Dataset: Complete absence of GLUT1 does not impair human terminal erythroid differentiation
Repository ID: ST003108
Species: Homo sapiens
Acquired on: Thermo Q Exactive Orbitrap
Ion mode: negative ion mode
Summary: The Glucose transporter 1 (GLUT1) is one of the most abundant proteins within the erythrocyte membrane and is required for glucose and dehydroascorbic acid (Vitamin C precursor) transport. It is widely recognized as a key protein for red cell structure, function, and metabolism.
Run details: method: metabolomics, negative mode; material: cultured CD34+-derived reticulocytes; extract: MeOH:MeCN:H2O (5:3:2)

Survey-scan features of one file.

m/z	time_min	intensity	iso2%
173.044	2.01	6.0e3	-
776.544	2.02	4.6e4	-
910.454	2.02	4.3e4	30
830.497	2.02	2.8e4	-
405.267	2.02	2.8e4	-
245.121	2.02	2.6e4	-
307.155	2.02	2.3e4	-
429.180	2.02	2.2e4	-
752.559	2.02	2.0e4	-
219.175	2.02	2.0e4	-
701.532	2.02	1.2e4	-
842.518	2.02	1.1e4	-
758.497	2.02	1.1e4	-
283.191	2.02	1.0e4	-
889.471	2.02	9.2e3	-
878.498	2.02	8.6e3	-
764.546	2.02	8.2e3	-
371.138	2.02	6.0e3	-
772.512	2.02	5.4e3	-
495.169	2.02	6.1e4	-
177.091	2.02	2.5e4	-
357.122	2.02	2.4e4	-
441.249	2.02	2.1e4	-
297.170	2.02	1.8e4	-
760.549	2.02	1.7e4	-
87.043	2.02	1.1e4	-
137.023	2.02	7.6e3	-
335.223	2.02	5.7e3	-
131.070	2.02	5.5e3	-
463.231	2.03	3.6e4	-
832.606	2.03	2.0e4	-
115.038	2.03	8.1e3	-
582.378	2.03	7.8e3	-
389.236	2.03	6.4e3	-
861.552	2.04	3.3e4	-
491.319	2.04	2.3e4	-
797.516	2.04	1.6e4	-
225.007	2.04	1.1e4	-
685.462	2.04	1.0e4	-
856.509	2.04	7.1e3	-
